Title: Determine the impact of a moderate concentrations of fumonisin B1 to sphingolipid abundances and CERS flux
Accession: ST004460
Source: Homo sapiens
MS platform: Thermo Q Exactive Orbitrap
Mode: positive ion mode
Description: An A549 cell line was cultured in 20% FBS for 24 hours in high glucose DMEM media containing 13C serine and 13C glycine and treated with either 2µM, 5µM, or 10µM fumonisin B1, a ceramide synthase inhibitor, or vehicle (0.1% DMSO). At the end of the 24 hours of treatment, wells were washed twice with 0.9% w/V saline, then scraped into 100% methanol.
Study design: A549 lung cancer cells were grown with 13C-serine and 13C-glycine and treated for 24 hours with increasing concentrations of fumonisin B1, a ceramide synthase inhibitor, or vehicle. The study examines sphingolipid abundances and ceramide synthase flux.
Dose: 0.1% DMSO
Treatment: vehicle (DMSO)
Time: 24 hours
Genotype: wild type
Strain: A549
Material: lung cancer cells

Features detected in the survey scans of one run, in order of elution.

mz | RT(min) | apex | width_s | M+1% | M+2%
288.253 | 5.77 | 1.5e5 | 11 | - | -
322.201 | 5.78 | 1.7e5 | 13 | 18 | -
321.264 | 5.79 | 7.8e5 | 14 | - | -
343.246 | 5.79 | 3.0e5 | 13 | 15 | -
339.294 | 5.79 | 2.3e5 | 14 | - | -
311.126 | 5.79 | 2.3e5 | 5 | - | -
333.119 | 5.81 | 2.3e5 | 7 | - | -
332.120 | 5.82 | 1.6e6 | 7 | 5 | 13
338.290 | 5.82 | 1.4e6 | 17 | - | -
337.075 | 5.82 | 1.2e6 | 7 | 4 | 14
315.093 | 5.82 | 8.6e5 | 7 | 6 | 12
224.063 | 5.82 | 4.9e5 | 7 | - | -
298.082 | 5.82 | 4.6e5 | 7 | - | -
338.074 | 5.82 | 2.5e5 | 6 | - | -
353.049 | 5.82 | 2.4e5 | 6 | - | -
225.043 | 5.82 | 2.1e5 | 6 | - | -
271.169 | 5.83 | 7.0e5 | 13 | - | -
299.062 | 5.83 | 3.5e5 | 7 | - | -
283.121 | 5.83 | 3.0e5 | 7 | - | -
255.232 | 5.84 | 2.2e5 | 30 | - | -
285.290 | 5.85 | 1.5e6 | 7 | 16 | -
367.284 | 5.85 | 2.2e5 | 10 | 26 | -
348.238 | 5.85 | 1.9e5 | 6 | - | -
353.269 | 5.85 | 1.5e5 | 20 | - | -
304.300 | 5.86 | 8.0e5 | 7 | 24 | -
339.217 | 5.86 | 4.7e5 | 5 | - | -
294.264 | 5.86 | 4.5e5 | 20 | - | -
299.219 | 5.87 | 1.5e5 | 18 | - | -
321.150 | 5.88 | 7.4e5 | 6 | 15 | -
343.132 | 5.88 | 4.1e5 | 7 | 15 | -
277.237 | 5.88 | 5.2e5 | 14 | 18 | -
279.196 | 5.88 | 2.5e5 | 6 | 15 | -
313.238 | 5.89 | 2.7e5 | 9 | 16 | -
434.322 | 5.89 | 1.7e5 | 8 | 39 | -
285.185 | 5.89 | 1.6e5 | 36 | - | -
301.285 | 5.90 | 1.5e6 | 6 | 17 | -
290.269 | 5.92 | 1.6e5 | 5 | - | -
305.175 | 5.94 | 2.1e5 | 8 | 19 | -
331.188 | 5.95 | 6.8e5 | 5 | 15 | -
253.144 | 5.95 | 4.3e5 | 5 | 15 | -
291.196 | 5.95 | 6.2e5 | 5 | 17 | -
277.180 | 5.95 | 5.1e5 | 5 | 16 | -
221.117 | 5.95 | 4.8e5 | 5 | 13 | -
299.162 | 5.96 | 4.5e5 | 5 | 14 | -
313.274 | 5.96 | 3.1e5 | 23 | 21 | -
267.232 | 5.96 | 1.8e5 | 9 | 17 | -
355.285 | 5.97 | 6.7e5 | 9 | 20 | -
372.311 | 5.97 | 5.1e5 | 9 | 23 | -
377.266 | 5.97 | 2.2e5 | 9 | 22 | -
445.314 | 5.97 | 2.1e5 | 8 | - | -
328.216 | 5.98 | 1.6e5 | 5 | - | -
329.154 | 6.01 | 1.2e6 | 5 | 24 | -
369.300 | 6.01 | 3.8e5 | 7 | 19 | -
718.532 | 6.01 | 5.0e5 | 10 | 35 | 9
379.306 | 6.01 | 2.3e5 | 9 | - | -
401.288 | 6.04 | 3.6e5 | 9 | - | -
323.222 | 6.04 | 1.6e5 | 5 | 21 | -
383.315 | 6.04 | 1.5e5 | 8 | 27 | -
675.509 | 6.05 | 1.8e5 | 10 | - | -
674.506 | 6.08 | 5.2e5 | 10 | - | -
269.248 | 6.09 | 1.0e6 | 6 | 16 | -
335.279 | 6.09 | 9.4e5 | 8 | 17 | -
357.262 | 6.09 | 4.8e5 | 7 | 14 | -
630.479 | 6.09 | 4.5e5 | 10 | 35 | 7
460.294 | 6.09 | 3.3e5 | 5 | 17 | -
416.268 | 6.09 | 2.9e5 | 5 | 16 | -
321.240 | 6.09 | 2.0e5 | 27 | 21 | -
504.321 | 6.09 | 1.9e5 | 5 | 20 | -
336.311 | 6.09 | 1.9e5 | 6 | 17 | -
288.253 | 6.10 | 5.3e5 | 7 | 15 | -
327.175 | 6.12 | 3.2e5 | 5 | 26 | -
283.263 | 6.12 | 2.4e5 | 23 | 19 | -
337.274 | 6.14 | 2.5e5 | 14 | - | -
586.453 | 6.15 | 3.0e5 | 10 | 29 | -
345.185 | 6.15 | 2.8e5 | 5 | 26 | -
299.258 | 6.17 | 4.9e5 | 24 | 20 | -
308.280 | 6.18 | 8.4e5 | 9 | 15 | -
291.253 | 6.18 | 7.1e5 | 9 | 17 | -
357.147 | 6.18 | 5.5e5 | 8 | 18 | -
335.165 | 6.19 | 1.5e6 | 7 | 17 | 4
271.227 | 6.19 | 2.3e5 | 6 | - | -
542.427 | 6.20 | 2.9e5 | 9 | 31 | 14
249.185 | 6.21 | 3.5e5 | 16 | 17 | -
327.253 | 6.21 | 1.6e5 | 13 | 18 | -
247.227 | 6.22 | 3.4e5 | 10 | 13 | -
498.401 | 6.22 | 3.2e5 | 10 | 23 | -
442.353 | 6.22 | 2.1e5 | 9 | - | -
620.437 | 6.22 | 1.7e5 | 5 | 32 | -
236.113 | 6.23 | 1.7e5 | 117 | - | -
230.248 | 6.25 | 8.0e5 | 7 | 15 | -
325.159 | 6.26 | 4.6e5 | 7 | 26 | -
421.233 | 6.27 | 2.6e5 | 6 | 21 | -
440.268 | 6.27 | 2.5e5 | 5 | - | -
289.154 | 6.28 | 4.1e5 | 7 | - | -
313.144 | 6.28 | 2.2e5 | 5 | 20 | -
576.411 | 6.28 | 2.0e5 | 5 | 31 | -
298.347 | 6.28 | 1.9e5 | 7 | 18 | -
564.320 | 6.29 | 6.8e5 | 5 | 27 | -
546.309 | 6.29 | 4.4e5 | 5 | 24 | -
251.143 | 6.29 | 2.8e5 | 9 | 21 | -
586.302 | 6.29 | 2.5e5 | 5 | 26 | -
361.222 | 6.29 | 2.3e5 | 6 | 19 | -
489.299 | 6.30 | 2.0e6 | 5 | 24 | 4
511.281 | 6.30 | 3.0e5 | 6 | 23 | -
390.170 | 6.31 | 8.9e5 | 5 | 24 | -
407.197 | 6.32 | 5.3e5 | 5 | 25 | -
454.374 | 6.32 | 2.6e5 | 11 | 23 | -
532.385 | 6.32 | 2.3e5 | 5 | 27 | -
412.152 | 6.32 | 2.1e5 | 6 | 25 | -
301.141 | 6.33 | 4.6e5 | 9 | 15 | -
343.133 | 6.34 | 3.2e5 | 5 | 25 | -
374.290 | 6.35 | 2.8e5 | 7 | 22 | -
410.348 | 6.35 | 2.7e5 | 12 | - | -
273.185 | 6.35 | 2.0e5 | 7 | 18 | -
397.238 | 6.35 | 1.8e5 | 7 | 22 | -
339.290 | 6.38 | 9.9e5 | 6 | 22 | -
313.159 | 6.38 | 7.0e5 | 7 | - | -
356.316 | 6.38 | 3.6e5 | 6 | 20 | -
488.359 | 6.38 | 2.3e5 | 5 | 27 | -
304.290 | 6.39 | 1.6e5 | 6 | - | -
476.304 | 6.40 | 1.3e6 | 5 | 24 | 3
498.286 | 6.40 | 3.8e5 | 5 | 22 | -
458.293 | 6.41 | 4.7e5 | 5 | 26 | -
353.151 | 6.42 | 9.3e5 | 7 | 23 | 3
366.322 | 6.42 | 1.8e5 | 10 | - | -
348.196 | 6.42 | 1.6e5 | 8 | 28 | -
314.162 | 6.42 | 1.6e5 | 7 | - | -
295.148 | 6.42 | 6.4e5 | 7 | 23 | -
369.126 | 6.42 | 1.8e5 | 7 | 25 | -
393.309 | 6.44 | 4.8e5 | 5 | 21 | -
299.201 | 6.44 | 3.0e5 | 7 | 20 | -
268.264 | 6.45 | 1.9e5 | 6 | 18 | -
630.479 | 6.45 | 1.9e5 | 5 | 38 | -
444.332 | 6.46 | 2.9e5 | 6 | 24 | -
341.269 | 6.46 | 2.8e5 | 9 | 20 | -
389.112 | 6.47 | 1.8e6 | 5 | 22 | 17
297.083 | 6.47 | 8.3e5 | 5 | 7 | 12
223.064 | 6.47 | 4.9e5 | 6 | - | -
371.102 | 6.47 | 3.4e5 | 5 | - | -
406.139 | 6.47 | 3.0e5 | 5 | 19 | 14
411.094 | 6.47 | 2.6e5 | 4 | 19 | 18
298.082 | 6.47 | 1.8e5 | 5 | - | -
358.295 | 6.47 | 1.5e5 | 9 | 23 | -
308.280 | 6.48 | 5.6e5 | 6 | 14 | -
291.253 | 6.49 | 5.1e5 | 5 | 18 | -
261.185 | 6.49 | 4.3e5 | 6 | 18 | -
586.453 | 6.49 | 2.8e5 | 6 | 30 | -
345.185 | 6.51 | 2.0e6 | 5 | 27 | 4
400.306 | 6.51 | 3.0e5 | 5 | 21 | -
349.181 | 6.52 | 1.4e6 | 8 | 18 | 5
341.305 | 6.53 | 7.4e5 | 6 | 22 | -
371.163 | 6.53 | 5.6e5 | 9 | 19 | -
363.287 | 6.53 | 5.2e5 | 6 | 20 | -
323.295 | 6.53 | 5.0e5 | 6 | 19 | -
401.269 | 6.53 | 2.5e5 | 7 | 24 | -
315.196 | 6.53 | 2.4e5 | 7 | 22 | -
367.167 | 6.53 | 2.1e5 | 5 | 30 | -
358.332 | 6.53 | 1.6e5 | 5 | 27 | -
332.331 | 6.54 | 7.8e5 | 7 | 26 | -
542.427 | 6.54 | 3.8e5 | 5 | 25 | -
468.309 | 6.54 | 3.6e5 | 5 | 21 | -
355.321 | 6.56 | 2.2e5 | 7 | 26 | -
264.253 | 6.57 | 6.3e5 | 5 | 14 | -
269.209 | 6.58 | 5.8e5 | 5 | 15 | -
356.280 | 6.59 | 3.0e5 | 5 | 23 | -
269.248 | 6.59 | 1.9e5 | 10 | 19 | -
500.278 | 6.60 | 2.3e5 | 5 | 26 | -
498.401 | 6.61 | 4.9e5 | 5 | 26 | -
356.247 | 6.65 | 1.8e5 | 5 | 17 | -
312.254 | 6.66 | 2.1e5 | 6 | 19 | -
688.521 | 6.66 | 1.9e5 | 5 | 35 | -
454.374 | 6.68 | 6.3e5 | 5 | 20 | -
313.322 | 6.68 | 3.0e5 | 8 | - | -
329.316 | 6.70 | 6.7e5 | 5 | 21 | -
329.211 | 6.70 | 4.8e5 | 6 | 19 | -
426.358 | 6.70 | 1.5e5 | 9 | 27 | -
345.185 | 6.71 | 1.8e5 | 5 | - | -
500.278 | 6.73 | 4.9e5 | 5 | 28 | 9
410.348 | 6.74 | 6.9e5 | 5 | - | -
313.159 | 6.74 | 2.6e5 | 5 | 23 | -
403.233 | 6.76 | 7.0e5 | 6 | 24 | 5
487.356 | 6.76 | 3.7e5 | 5 | - | -
546.401 | 6.76 | 1.6e5 | 7 | 33 | -
494.325 | 6.77 | 4.5e5 | 9 | 27 | -
411.347 | 6.77 | 2.7e5 | 8 | 29 | -
444.300 | 6.77 | 2.0e5 | 5 | 16 | -
488.326 | 6.77 | 1.9e5 | 5 | 20 | -
304.248 | 6.78 | 4.7e5 | 6 | 15 | -
287.222 | 6.78 | 4.4e5 | 6 | 16 | -
297.164 | 6.79 | 8.3e5 | 6 | 24 | -
459.266 | 6.79 | 2.4e5 | 5 | 30 | -
332.201 | 6.79 | 1.8e5 | 5 | 32 | -
355.285 | 6.79 | 1.5e5 | 14 | 21 | -
414.358 | 6.81 | 4.5e5 | 12 | 26 | -
366.322 | 6.82 | 6.3e5 | 5 | 16 | -
310.238 | 6.82 | 4.5e5 | 5 | 18 | -
397.332 | 6.82 | 4.0e5 | 13 | 21 | -
372.347 | 6.82 | 2.2e5 | 5 | 20 | -
502.374 | 6.82 | 1.6e5 | 7 | 29 | -
644.495 | 6.83 | 2.8e5 | 5 | 35 | -
